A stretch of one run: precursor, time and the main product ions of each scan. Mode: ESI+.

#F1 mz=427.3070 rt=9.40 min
90.0537,"6";
111.0546,"4";
121.1006,"4";
123.1175,"4";
135.1125,"5";
139.1348,"3";
142.1211,"5";
163.1484,"5";
260.0583,"4";
299.1344,"3";
302.8211,"6";
337.2218,"4";
344.7159,"3";
384.2215,"4";
386.1825,"3";
408.3788,"3";
425.2288,"4";
425.2650,"3";
427.3012,"100"

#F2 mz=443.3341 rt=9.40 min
125.9759,"6";
149.0205,"7";
163.9056,"7";
171.1433,"8";
209.0128,"5";
231.1058,"7";
235.1712,"5";
283.2542,"6";
338.2712,"6";
341.1886,"4";
345.2627,"8";
359.0184,"5";
359.6942,"9";
370.8552,"6";
399.2357,"17";
399.9662,"4";
400.2261,"5";
400.7450,"5";
415.1713,"5";
432.6619,"6";
441.2975,"11";
441.3497,"5";
443.3339,"100"

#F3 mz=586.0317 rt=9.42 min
83.0833,"10";
84.0503,"8";
87.0434,"9";
188.0028,"10";
208.9108,"15";
227.9478,"11";
233.1800,"8";
244.9211,"9";
245.9342,"10";
248.8596,"10";
249.8600,"10";
253.1222,"10";
265.9416,"8";
321.3078,"9";
333.1717,"11";
349.9734,"25";
455.9870,"14";
463.8282,"10";
475.9923,"17";
493.9936,"19";
511.4198,"8";
513.9418,"11";
558.0175,"100";
559.0269,"25";
583.2758,"11";
583.3982,"18";
583.8929,"18";
584.3999,"12"

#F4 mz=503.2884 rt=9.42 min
80.9480,"10";
107.9657,"9";
122.0955,"7";
139.0051,"13";
149.0226,"9";
167.0683,"8";
188.8974,"7";
231.2081,"10";
241.8623,"6";
268.9565,"8";
286.8076,"6";
287.2373,"6";
338.1666,"7";
355.0191,"6";
407.3846,"5";
411.2710,"6";
457.2640,"10";
458.2811,"7";
459.2015,"5";
459.2904,"9";
483.3503,"5";
500.2588,"12";
501.2351,"6";
501.3473,"11";
501.4112,"5";
503.2851,"100"

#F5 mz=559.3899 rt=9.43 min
84.0439,"37";
87.0419,"54";
96.9283,"67";
139.0746,"63";
175.1466,"61";
204.9832,"52";
209.1372,"35";
209.9062,"43";
227.0866,"43";
235.1758,"57";
247.8335,"35";
261.1693,"37";
284.8064,"35";
290.8348,"61";
309.8448,"46";
312.2962,"37";
328.3399,"52";
363.1813,"59";
373.0984,"54";
400.1200,"52";
400.2365,"54";
457.2787,"100";
458.2845,"41";
465.2710,"50";
515.3022,"59";
516.3185,"85";
527.2859,"43";
557.4136,"89"

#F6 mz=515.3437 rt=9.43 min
117.0925,"40";
144.9186,"69";
168.9263,"64";
181.9533,"62";
188.9138,"60";
190.8968,"71";
194.0852,"57";
217.0778,"55";
250.0805,"62";
254.0447,"52";
256.2752,"100";
265.1601,"55";
273.1834,"50";
283.2649,"43";
285.8128,"48";
288.8017,"64";
290.8250,"48";
311.1922,"69";
369.1565,"62";
373.7165,"50";
391.3810,"71";
443.4460,"38";
447.3130,"50";
495.3641,"57";
507.0588,"52";
512.3867,"98";
513.3521,"88";
513.4792,"69"

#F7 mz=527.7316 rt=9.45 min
101.0024,"8";
101.0938,"7";
158.9662,"9";
188.9046,"6";
190.9005,"100";
192.0322,"7";
208.9148,"8";
209.9167,"7";
274.2133,"6";
277.1157,"7";
299.8045,"10";
311.0356,"9";
345.1953,"7";
357.1410,"6";
362.7896,"6";
403.2352,"6";
458.0119,"7";
464.1745,"6";
509.4202,"5";
511.3745,"8";
511.4342,"6";
524.5586,"5";
525.2881,"17";
525.3209,"10";
526.1941,"5"

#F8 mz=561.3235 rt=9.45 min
84.0421,"5";
90.9755,"6";
158.9634,"5";
233.0826,"8";
233.1734,"6";
273.2210,"5";
282.2802,"67";
282.8172,"8";
283.2800,"6";
285.2258,"5";
290.8178,"10";
291.8327,"5";
309.3034,"6";
309.3284,"7";
310.3105,"55";
310.8384,"5";
327.3370,"8";
352.9713,"6";
414.0987,"5";
457.2821,"8";
515.3209,"16";
523.6465,"5";
529.2344,"10";
536.3618,"7";
552.6172,"6";
559.3833,"85";
559.5205,"41";
561.3271,"100"

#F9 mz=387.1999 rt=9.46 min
109.0617,"5";
109.1009,"5";
152.1489,"4";
171.1116,"4";
174.9960,"4";
175.1348,"5";
205.1899,"5";
283.1453,"5";
331.0786,"5";
339.3505,"4";
341.1854,"4";
382.0749,"5";
382.2276,"5";
385.2549,"37";
385.2907,"20";
387.1994,"100"

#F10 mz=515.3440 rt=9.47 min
101.0774,"49";
117.0892,"31";
119.0895,"34";
126.1076,"36";
157.1266,"41";
180.8683,"35";
181.9507,"31";
182.8721,"27";
188.9088,"38";
190.9007,"92";
208.9061,"26";
226.8965,"39";
239.0844,"28";
256.2630,"41";
260.9207,"38";
276.1566,"30";
283.2643,"30";
284.2713,"31";
290.8232,"69";
298.0484,"28";
333.1151,"28";
410.7700,"46";
412.2644,"27";
467.8902,"23";
475.4145,"36";
512.4958,"100";
513.3439,"30";
513.4302,"38"

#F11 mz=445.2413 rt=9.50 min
87.0541,"5";
99.0793,"4";
107.9648,"4";
108.0054,"6";
127.0723,"3";
147.0650,"6";
151.1433,"6";
207.0322,"5";
275.8621,"3";
278.2235,"4";
285.1312,"4";
341.1970,"4";
344.0060,"7";
353.2371,"5";
367.8919,"3";
385.2864,"5";
385.3605,"4";
399.2434,"4";
427.2065,"3";
437.9308,"4";
443.2602,"12";
443.2928,"17";
443.3300,"47";
445.2396,"100"

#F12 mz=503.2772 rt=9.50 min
162.9066,"5";
163.1479,"8";
165.1146,"5";
189.0723,"7";
190.8998,"5";
195.1715,"5";
204.1519,"6";
225.0423,"4";
227.0906,"5";
357.2002,"8";
357.2545,"7";
393.1635,"6";
410.1062,"6";
418.2438,"6";
457.2759,"12";
458.2758,"4";
483.3030,"5";
501.2012,"4";
501.3284,"13";
501.3639,"9";
503.2807,"100"

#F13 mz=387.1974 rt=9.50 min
81.0282,"5";
184.1766,"5";
184.8890,"3";
190.9048,"3";
221.0917,"4";
238.9660,"4";
283.1492,"4";
338.3357,"4";
339.3349,"3";
341.2082,"10";
342.1920,"9";
342.7706,"4";
361.8224,"3";
385.1486,"6";
385.2581,"26";
385.3672,"3";
387.1989,"100"

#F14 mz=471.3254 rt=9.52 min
97.0625,"7";
133.0988,"4";
136.1230,"6";
137.0068,"5";
177.1674,"6";
240.9919,"5";
251.0528,"7";
298.8653,"6";
310.9946,"6";
327.0865,"4";
334.7954,"5";
370.3059,"9";
425.2896,"4";
466.7521,"7";
468.4169,"4";
469.3083,"4";
471.3296,"100"

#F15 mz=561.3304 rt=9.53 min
127.0797,"7";
175.1348,"5";
189.0199,"7";
251.1222,"5";
275.1404,"5";
281.2932,"4";
282.2788,"48";
288.1832,"6";
290.8193,"5";
299.3019,"7";
308.8351,"4";
309.3275,"6";
310.3101,"32";
333.2053,"6";
362.0944,"4";
366.9404,"6";
390.9573,"4";
422.8015,"4";
443.3256,"4";
443.4670,"7";
457.2664,"4";
469.3164,"5";
515.3214,"5";
558.3787,"7";
559.2718,"4";
559.3840,"100";
559.5189,"31";
561.3237,"85"

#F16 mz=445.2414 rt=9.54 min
97.0994,"5";
153.0575,"6";
227.0844,"4";
236.0660,"4";
244.9057,"4";
278.2340,"5";
341.1986,"3";
348.8381,"6";
359.0268,"4";
399.2452,"12";
401.2470,"6";
441.3731,"3";
443.2759,"7";
443.3319,"51";
443.4296,"4";
445.2392,"100"

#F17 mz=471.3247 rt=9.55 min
83.0844,"5";
138.9038,"5";
341.0117,"6";
391.0788,"4";
402.3691,"5";
427.3074,"6";
451.3647,"4";
468.4871,"8";
469.3000,"6";
469.3646,"3";
469.4153,"3";
471.3262,"100"

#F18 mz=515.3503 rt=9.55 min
90.9756,"4";
109.0982,"4";
133.0793,"5";
178.8859,"4";
180.1160,"5";
181.9368,"4";
190.9047,"3";
203.1288,"5";
207.9278,"3";
211.1305,"4";
226.8940,"5";
246.8221,"3";
256.2730,"3";
284.2441,"4";
310.1385,"5";
333.2749,"3";
334.0682,"4";
343.1188,"5";
344.9934,"7";
467.3764,"3";
469.3127,"7";
470.3469,"3";
475.4327,"3";
495.3593,"4";
510.7725,"4";
513.3369,"6";
513.4871,"3";
515.3534,"100"

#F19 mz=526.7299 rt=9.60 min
85.1039,"6";
87.0437,"7";
90.9818,"5";
99.0796,"5";
102.0688,"6";
123.0364,"7";
134.0895,"6";
159.0626,"6";
190.9005,"100";
191.9042,"13";
206.9152,"5";
208.9070,"8";
209.9140,"11";
214.1182,"6";
270.2429,"5";
327.1995,"5";
328.1993,"7";
357.1947,"5";
361.1134,"7";
363.8138,"7";
433.2614,"6";
457.1605,"5";
465.2515,"5";
482.9867,"5";
485.2934,"6";
488.3489,"5";
523.6036,"7";
524.3322,"15"

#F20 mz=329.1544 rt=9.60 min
90.9747,"8";
187.0800,"5";
209.1972,"9";
225.1292,"5";
247.0361,"5";
247.2021,"5";
265.1423,"9";
283.1537,"7";
327.1400,"7";
329.1586,"100"

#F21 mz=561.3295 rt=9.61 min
99.0786,"3";
147.0101,"3";
188.9064,"3";
190.8973,"11";
191.8957,"3";
226.0564,"4";
253.1335,"3";
281.2979,"4";
282.2812,"22";
289.2596,"4";
290.8268,"3";
299.3020,"8";
310.3105,"15";
321.1717,"4";
327.3371,"13";
342.7708,"6";
390.7488,"3";
393.2099,"3";
413.1083,"4";
457.2713,"4";
491.3965,"5";
518.9118,"3";
551.1882,"3";
558.4008,"5";
559.1342,"6";
559.3806,"90";
559.5210,"27";
561.3232,"100"

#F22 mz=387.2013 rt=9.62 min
132.0643,"6";
146.0682,"5";
180.8737,"4";
220.0594,"5";
223.0672,"6";
283.1526,"7";
325.1882,"4";
339.3452,"4";
341.1932,"17";
352.8079,"5";
363.0921,"10";
385.2567,"16";
385.2847,"7";
387.1994,"100"

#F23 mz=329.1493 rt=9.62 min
225.1106,"54";
252.0022,"61";
283.1497,"100";
284.8024,"46";
311.3164,"76";
327.2713,"41"

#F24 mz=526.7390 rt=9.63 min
81.0276,"6";
84.0457,"6";
177.1194,"7";
190.9014,"100";
191.9021,"26";
192.8959,"5";
208.9114,"46";
209.1720,"5";
209.9155,"10";
233.1755,"5";
235.1271,"5";
250.2362,"5";
289.0138,"5";
289.1931,"6";
316.9804,"6";
320.0216,"4";
327.2115,"9";
359.2003,"4";
359.8111,"5";
369.0902,"4";
405.8010,"5";
496.3179,"6";
505.8975,"6";
523.6051,"16";
524.2117,"6";
524.3330,"22";
524.4156,"6";
524.8159,"7"

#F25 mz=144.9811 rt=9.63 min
121.5557,"4";
121.9673,"100";
131.9577,"21";
144.9822,"28"

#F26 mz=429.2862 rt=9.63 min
121.1002,"5";
153.1704,"5";
162.9073,"7";
165.0860,"5";
214.1424,"5";
259.0135,"6";
319.2936,"5";
360.1483,"6";
362.9522,"9";
427.3046,"100";
429.2859,"37"

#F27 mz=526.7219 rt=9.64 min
114.0645,"4";
180.9448,"7";
183.1380,"4";
190.9031,"100";
191.9033,"11";
192.8999,"4";
194.0641,"4";
209.9098,"3";
292.7945,"4";
356.8548,"3";
368.9531,"4";
426.4089,"4";
438.3115,"7";
487.9721,"5";
507.8305,"6";
523.5684,"4";
524.2115,"4";
524.8145,"7"

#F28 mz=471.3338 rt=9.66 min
107.9561,"5";
162.9089,"7";
188.9129,"8";
190.9001,"4";
197.1941,"6";
209.9166,"5";
235.9628,"6";
283.1767,"6";
381.7987,"4";
387.2173,"5";
414.1163,"5";
425.2350,"5";
425.3198,"4";
453.3173,"4";
462.4124,"4";
468.2760,"4";
468.4248,"4";
469.2253,"4";
469.3783,"5";
471.3296,"100"

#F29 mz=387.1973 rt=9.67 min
160.9961,"5";
178.9722,"3";
180.8749,"7";
195.0696,"4";
220.8614,"3";
242.0368,"4";
243.1172,"4";
274.0204,"4";
323.0084,"6";
339.3460,"3";
341.1596,"3";
341.1932,"14";
371.2320,"3";
385.2072,"4";
385.2556,"18";
385.2801,"18";
385.3287,"4";
387.1985,"100"

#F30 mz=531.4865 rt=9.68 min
139.0753,"6";
181.0851,"5";
190.9037,"6";
203.9511,"5";
236.2492,"6";
254.8859,"7";
264.1732,"5";
314.7854,"4";
359.1399,"6";
381.8041,"5";
439.2607,"7";
475.3113,"6";
489.8123,"6";
495.3104,"5";
503.3149,"4";
507.1724,"4";
527.2200,"4";
529.3364,"8";
531.4893,"100"

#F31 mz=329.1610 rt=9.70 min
80.9528,"7";
133.0774,"5";
151.0726,"4";
158.9657,"8";
165.1130,"4";
190.9705,"5";
234.8785,"4";
262.8938,"4";
283.1537,"9";
293.2755,"6";
301.2784,"5";
306.8927,"4";
310.2950,"3";
316.8435,"5";
327.1718,"4";
327.2278,"9";
329.1567,"100"

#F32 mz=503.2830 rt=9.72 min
84.0435,"9";
109.0993,"5";
168.0774,"12";
175.1317,"6";
181.9514,"5";
212.1021,"6";
242.2852,"4";
249.1005,"7";
290.8289,"5";
330.8021,"3";
334.9640,"3";
337.0939,"5";
339.1955,"4";
387.1771,"4";
399.2353,"6";
411.2896,"4";
424.8439,"4";
438.9344,"5";
457.2740,"10";
458.2115,"6";
459.2808,"10";
495.8210,"4";
501.3449,"12";
501.3866,"13";
503.2844,"100"

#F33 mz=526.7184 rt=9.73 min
89.0604,"6";
95.0842,"6";
107.9663,"12";
158.0264,"6";
159.1143,"8";
161.1001,"10";
188.9071,"11";
190.9017,"100";
191.9041,"32";
192.9033,"10";
208.9039,"9";
209.9030,"7";
210.8996,"10";
227.1958,"7";
234.1588,"10";
251.1338,"7";
272.9744,"10";
309.0928,"7";
326.9940,"9";
327.1888,"9";
465.3245,"9";
482.9867,"9";
523.3904,"7";
523.5521,"8";
524.3047,"7";
524.5884,"7";
524.8305,"12";
525.1746,"6"

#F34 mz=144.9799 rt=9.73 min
121.9660,"100";
131.9614,"15";
144.9832,"23"

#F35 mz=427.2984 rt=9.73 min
133.0867,"3";
138.9965,"3";
165.0924,"3";
174.1294,"2";
239.1585,"4";
246.9492,"3";
253.1831,"3";
284.8172,"4";
285.8119,"2";
336.3468,"4";
381.2605,"2";
410.3812,"3";
413.1684,"4";
422.3253,"2";
425.2312,"3";
425.2891,"5";
425.3771,"4";
427.3024,"100"

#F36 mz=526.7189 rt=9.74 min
90.9816,"8";
125.1338,"8";
126.0947,"6";
156.1479,"6";
175.1298,"5";
188.9032,"13";
190.9046,"100";
191.9063,"17";
192.9008,"11";
208.8905,"5";
208.9139,"13";
242.2876,"5";
250.2186,"4";
284.2882,"4";
315.2017,"4";
351.3228,"5";
360.0720,"9";
360.8146,"6";
377.8329,"7";
405.2117,"5";
466.5325,"4";
501.3163,"7";
503.9846,"5";
509.2611,"5";
523.6153,"5";
524.4911,"11";
524.8380,"13";
525.0621,"5"

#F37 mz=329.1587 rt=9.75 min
128.1086,"5";
133.0827,"6";
162.9094,"14";
166.0876,"5";
180.9199,"7";
187.1166,"6";
205.1198,"5";
212.1482,"4";
225.1019,"6";
246.0720,"4";
264.8864,"6";
265.8846,"5";
267.1925,"7";
282.2910,"6";
283.1559,"6";
284.1548,"6";
327.2122,"5";
329.1595,"100"

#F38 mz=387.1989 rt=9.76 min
83.0861,"4";
142.0590,"3";
147.1142,"5";
171.0999,"3";
202.9755,"7";
215.1759,"3";
266.9925,"4";
295.1887,"4";
321.3173,"3";
341.1951,"15";
342.1979,"7";
343.2581,"4";
345.2447,"3";
371.2320,"3";
385.1688,"5";
385.1996,"3";
385.2560,"35";
385.2907,"24";
385.3482,"5";
387.1969,"100"

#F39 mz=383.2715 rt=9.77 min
99.0791,"65";
155.0648,"56";
172.0482,"88";
175.9136,"76";
181.1625,"71";
199.0399,"79";
214.2097,"74";
227.0915,"100";
283.1487,"79";
295.1523,"47";
303.2876,"79";
317.2066,"53";
317.9646,"59";
321.3145,"71";
336.2903,"62";
337.0700,"65";
338.3430,"62";
338.8798,"50";
339.3456,"59";
381.1795,"94";
381.2658,"62"

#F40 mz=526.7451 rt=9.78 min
89.0585,"6";
99.0820,"10";
140.0836,"11";
147.1193,"13";
152.0983,"6";
190.8996,"100";
191.9030,"5";
192.9010,"5";
203.1833,"6";
208.9094,"22";
209.9136,"6";
210.9080,"6";
221.0010,"5";
253.0667,"5";
262.0074,"7";
303.0692,"6";
357.8259,"6";
388.9750,"6";
444.9967,"7";
465.2084,"8";
465.2689,"6";
509.3838,"11";
512.3814,"5";
523.5544,"6";
523.5895,"8";
524.3367,"8";
524.8380,"7";
525.0343,"6"

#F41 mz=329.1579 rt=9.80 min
83.0592,"7";
102.0937,"9";
133.9716,"6";
148.0916,"10";
158.9643,"10";
225.1223,"8";
226.0694,"6";
283.1537,"9";
294.2121,"9";
312.3100,"5";
327.2129,"9";
327.2735,"9";
329.1568,"100"

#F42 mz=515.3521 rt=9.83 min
87.0405,"4";
166.9585,"3";
181.9508,"7";
185.9500,"5";
190.9020,"13";
208.9101,"4";
256.2562,"2";
282.2778,"2";
290.8409,"3";
348.9804,"2";
350.9591,"2";
369.2168,"2";
391.7597,"2";
399.2272,"3";
405.1796,"2";
426.8061,"3";
427.2679,"2";
449.1427,"2";
469.3152,"2";
469.3495,"4";
494.2366,"2";
512.1458,"2";
512.4945,"7";
513.2898,"2";
513.3691,"2";
515.3571,"100"

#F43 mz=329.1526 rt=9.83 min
90.9744,"4";
139.0344,"5";
148.0865,"5";
158.9631,"5";
256.2304,"6";
283.1448,"8";
284.8035,"5";
288.1111,"6";
327.1731,"4";
327.2608,"5";
327.3831,"4";
329.1555,"100"

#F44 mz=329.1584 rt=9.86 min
147.1161,"7";
149.1341,"6";
162.9158,"11";
167.0714,"7";
177.1610,"10";
198.0877,"8";
225.1080,"6";
282.2757,"4";
284.8134,"8";
285.0645,"10";
327.3745,"9";
329.1584,"100"

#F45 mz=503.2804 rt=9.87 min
87.0556,"7";
117.0915,"8";
121.0652,"5";
141.0194,"7";
161.0168,"6";
169.7901,"6";
226.9514,"4";
266.9866,"7";
274.9305,"5";
305.9228,"8";
312.1798,"5";
336.9813,"7";
353.2360,"5";
437.1955,"5";
456.0079,"6";
457.2559,"4";
457.2850,"7";
458.2750,"12";
474.1516,"4";
475.2538,"8";
481.1877,"5";
499.2833,"5";
500.3686,"5";
500.4073,"6";
501.2806,"4";
501.3222,"7";
501.3802,"4";
503.2835,"100"

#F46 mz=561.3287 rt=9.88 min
90.9746,"9";
124.0876,"4";
158.9658,"4";
172.9513,"5";
175.0303,"4";
222.9700,"4";
224.0953,"8";
234.1814,"4";
267.0023,"4";
282.2774,"17";
310.3104,"6";
319.2248,"8";
328.7960,"4";
348.9576,"4";
397.1813,"4";
457.2798,"6";
473.2715,"5";
485.8331,"5";
494.9393,"4";
515.2943,"5";
515.3293,"9";
516.3245,"7";
557.3328,"6";
558.4561,"6";
559.1298,"9";
559.3770,"89";
559.5178,"39";
561.3252,"100"

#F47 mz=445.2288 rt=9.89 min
91.0544,"19";
107.9658,"60";
140.0701,"11";
149.0422,"15";
159.0125,"18";
269.1771,"14";
277.1067,"10";
341.1879,"29";
342.2166,"23";
342.9854,"18";
383.0224,"15";
399.1421,"10";
399.2318,"16";
400.2435,"33";
401.2479,"15";
427.9625,"13";
443.1438,"13";
443.2493,"11";
443.2952,"44";
443.3381,"100"

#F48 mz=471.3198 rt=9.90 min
82.9471,"73";
84.0441,"59";
117.0714,"61";
144.9875,"35";
162.9099,"35";
182.1113,"33";
190.0895,"37";
238.1466,"35";
316.8277,"43";
363.1706,"43";
386.9328,"41";
387.1248,"35";
402.0112,"41";
408.2785,"33";
408.4203,"100";
445.9949,"39";
446.0227,"57";
469.3147,"63";
469.3704,"37";
469.4274,"51"

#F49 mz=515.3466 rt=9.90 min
117.0909,"56";
168.9172,"50";
181.9526,"75";
190.9019,"47";
213.1142,"100";
223.8345,"61";
239.0963,"44";
277.1066,"89";
283.2726,"56";
287.0298,"67";
290.8250,"56";
290.9742,"50";
329.1553,"64";
362.2806,"75";
381.7991,"44";
427.8009,"67";
465.2487,"56";
469.3171,"97";
473.3293,"44";
511.9454,"53";
512.4190,"53";
512.4986,"75";
513.3406,"50";
513.5011,"61"

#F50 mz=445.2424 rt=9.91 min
185.0415,"3";
187.1457,"3";
203.0513,"7";
255.0177,"3";
278.1883,"5";
295.1816,"4";
339.2292,"3";
353.2346,"3";
363.3060,"3";
385.2304,"6";
399.1878,"3";
399.2305,"15";
400.2339,"2";
424.8847,"4";
443.1865,"3";
443.3368,"29";
443.4444,"3";
445.2419,"100"

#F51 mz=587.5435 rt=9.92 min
80.9460,"5";
81.0309,"6";
141.1003,"5";
175.1022,"4";
200.1194,"5";
221.1351,"4";
233.0338,"5";
242.2923,"6";
252.9339,"4";
254.9180,"10";
267.9363,"4";
268.9811,"4";
319.1377,"4";
393.9611,"5";
415.0889,"7";
437.0878,"7";
489.3421,"6";
531.2520,"5";
545.2629,"6";
558.0163,"15";
584.4004,"15";
584.4685,"6";
584.7335,"5";
585.0131,"4";
585.0673,"5";
585.3943,"5";
585.9673,"6";
587.5501,"100"

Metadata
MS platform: maXis
Study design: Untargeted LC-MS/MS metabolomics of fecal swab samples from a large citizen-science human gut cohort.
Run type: blank
Study: AmericanGut3K dataset
Accession: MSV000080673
